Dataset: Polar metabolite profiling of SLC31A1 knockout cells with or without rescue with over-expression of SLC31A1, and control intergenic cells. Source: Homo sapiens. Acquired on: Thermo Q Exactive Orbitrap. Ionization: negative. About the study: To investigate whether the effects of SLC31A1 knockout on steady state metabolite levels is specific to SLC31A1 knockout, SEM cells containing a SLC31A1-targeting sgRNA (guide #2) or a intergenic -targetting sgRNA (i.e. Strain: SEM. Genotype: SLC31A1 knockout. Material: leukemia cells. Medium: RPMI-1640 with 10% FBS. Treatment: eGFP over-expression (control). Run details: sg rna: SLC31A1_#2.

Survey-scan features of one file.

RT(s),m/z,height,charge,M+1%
539,339.047,3.3e5,-,-
539,356.060,3.2e5,-,-
541,353.071,1.1e6,1,16
541,72.993,2.5e6,-,-
541,274.038,1.6e6,-,-
541,373.045,1.1e6,-,-
541,349.039,5.3e5,-,-
541,355.034,4.5e5,-,-
541,84.770,4.2e5,-,-
541,362.054,3.9e5,-,-
541,224.996,3.0e5,-,-
543,131.054,4.8e5,-,-
543,139.023,4.3e5,-,-
543,519.103,3.7e5,-,-
543,192.040,3.1e5,-,-
543,357.914,3.1e5,-,-
543,395.998,3.0e5,-,-
544,264.966,1.8e6,1,11
544,184.955,1.7e6,-,-
544,92.048,1.2e6,-,-
544,187.022,9.8e5,-,-
544,446.021,5.5e5,-,-
544,136.040,4.4e5,-,-
544,89.044,3.1e5,-,-
546,381.085,8.3e5,1,17
546,345.995,3.5e5,-,-
546,126.949,3.4e5,-,-
546,199.934,3.2e5,-,-
547,355.918,2.9e6,1,16
547,260.934,1.2e6,-,-
547,391.969,4.3e5,-,-
547,409.979,3.3e5,-,-
547,139.985,4.1e6,-,-
547,198.934,3.4e6,-,-
547,377.054,9.0e5,-,-
547,366.085,7.6e5,-,-
547,472.064,6.1e5,-,-
547,216.944,3.8e5,-,-
549,145.062,2.9e6,-,-
549,295.885,9.5e5,1,9
549,240.001,8.7e5,-,-
549,192.051,7.2e5,-,-
549,625.950,6.3e5,-,-
549,141.980,4.0e5,-,-
549,405.948,4.0e5,-,-
549,170.939,3.3e5,-,-
549,110.025,3.1e5,-,-
550,360.971,8.7e5,1,16
551,123.902,5.1e5,-,-
551,243.932,3.8e5,-,-
551,148.994,3.5e5,-,-
552,264.983,6.6e5,-,-
552,168.043,2.9e6,-,-
552,96.977,1.1e6,-,-
552,235.046,8.0e5,-,-
552,263.041,5.5e5,-,-
552,445.068,4.2e5,-,-
552,153.990,3.0e5,-,-
553,430.997,2.4e6,-,-
553,278.981,5.8e5,-,-
553,335.062,5.4e5,-,-
554,76.970,3.0e6,-,-
554,350.986,6.7e5,-,-
554,342.960,6.2e5,-,-
554,309.916,6.1e5,-,-
554,166.054,5.7e5,-,-
554,330.040,5.6e5,-,-
554,321.027,4.6e5,-,-
554,125.007,3.8e5,-,-
555,727.046,7.3e5,-,-
555,492.897,5.9e5,-,-
555,249.025,5.5e5,-,-
555,679.024,4.5e5,-,-
555,394.931,4.2e5,-,-
555,229.986,4.1e5,-,-
555,313.113,3.9e5,-,-
555,698.080,3.8e5,-,-
557,321.080,2.6e6,-,-
557,282.994,5.9e5,-,-
557,431.999,5.7e5,-,-
557,421.006,4.9e5,1,39
557,241.012,4.6e5,-,-
557,244.046,4.5e5,-,-
559,127.051,3.0e6,-,-
559,171.041,1.3e6,-,-
559,245.078,6.7e5,-,-
559,182.987,6.0e5,-,-
559,121.030,5.9e5,-,-
559,215.020,4.9e5,-,-
559,199.036,4.2e5,-,-
559,337.023,3.7e5,-,-
559,109.041,3.2e5,-,-
560,292.059,6.2e5,-,-
560,165.019,1.2e6,-,-
560,217.046,9.6e5,-,-
560,200.998,9.4e5,-,-
560,215.067,6.5e5,-,-
560,190.036,5.2e5,-,-
560,123.009,4.3e5,-,-
560,115.921,3.1e5,-,-
562,224.024,1.1e6,-,-
562,100.934,9.3e5,-,-
562,119.035,8.4e5,-,-
562,317.992,8.2e5,1,15
562,787.118,7.8e5,-,-
562,316.961,7.1e5,-,-
562,141.019,7.1e5,-,-
562,244.939,6.4e5,-,-
562,459.091,5.4e5,-,-
562,251.987,5.0e5,-,-
562,186.934,4.7e5,-,-
562,303.036,4.1e5,1,26
562,149.009,3.8e5,-,-
562,228.945,3.5e5,-,-
562,113.005,3.2e5,-,-
562,190.983,3.1e5,-,-
563,249.022,2.1e6,-,-
563,96.978,1.7e6,-,-
563,252.983,1.6e6,-,-
563,214.049,8.7e5,-,-
563,194.013,8.3e5,-,-
563,257.078,6.0e5,-,-
563,203.020,5.1e5,-,-
563,124.011,4.7e5,-,-
563,199.025,3.9e5,-,-
563,79.957,3.7e5,-,-
563,499.052,3.3e5,-,-
563,418.001,3.1e5,-,-
563,408.066,3.0e5,-,-
563,250.057,3.0e5,-,-
564,519.981,6.5e5,1,29
565,76.970,3.9e6,-,-
565,113.036,2.7e6,-,-
565,521.034,5.3e5,-,-
565,168.971,5.1e5,-,-
565,157.014,4.5e5,-,-
565,197.977,4.1e5,-,-
565,294.994,4.0e5,-,-
565,543.017,3.6e5,-,-
565,142.944,3.5e5,-,-
565,251.018,3.0e5,-,-
567,271.004,2.3e6,-,-
567,114.020,1.5e6,-,-
567,222.043,1.2e6,-,-
567,125.007,1.0e6,-,-
567,121.041,9.0e5,-,-
567,372.971,7.0e5,-,-
567,124.012,7.0e5,-,-
567,198.954,5.7e5,-,-
567,344.976,4.5e5,-,-
567,94.984,4.3e5,-,-
567,212.024,3.9e5,-,-
567,401.947,3.4e5,-,-
568,95.980,2.4e6,-,-
568,409.099,9.8e5,1,19
568,124.002,5.2e5,-,-
568,164.000,4.6e5,-,-
568,186.004,4.4e5,-,-
568,223.933,4.0e5,-,-
568,262.950,3.6e5,-,-
568,154.996,3.5e5,-,-
568,335.026,3.0e5,-,-
570,231.062,2.7e6,1,9
570,187.025,1.4e6,-,-
570,153.028,5.3e5,-,-
570,302.099,5.2e5,-,-
570,130.087,4.0e5,-,-
570,146.018,3.8e5,-,-
570,116.035,3.3e5,-,-
570,297.973,3.2e5,-,-
570,169.014,3.1e5,-,-
570,412.032,3.0e5,-,-
571,195.051,1.3e6,-,-
571,278.043,6.5e5,-,-
571,245.030,5.8e5,-,-
571,478.069,3.6e5,-,-
571,471.106,3.4e5,-,-
573,287.982,3.3e6,1,11
573,170.046,7.4e5,-,-
573,144.067,7.2e5,-,-
573,682.129,7.2e5,1,27
573,366.987,5.0e5,-,-
573,193.035,4.1e5,-,-
574,261.073,2.0e6,1,11
574,172.958,2.6e6,-,-
574,96.977,1.8e6,-,-
574,274.881,7.7e5,-,-
574,119.976,7.6e5,-,-
574,297.883,5.5e5,-,-
574,270.889,4.8e5,-,-
574,124.991,4.1e5,-,-
574,99.045,3.2e5,-,-
574,145.051,3.0e5,-,-
576,458.903,8.0e5,1,26
576,96.985,4.1e5,-,-
578,76.970,3.5e6,-,-
578,273.883,1.9e6,-,-
578,196.903,1.1e6,-,-
578,350.861,9.4e5,1,29
578,277.944,7.4e5,-,-
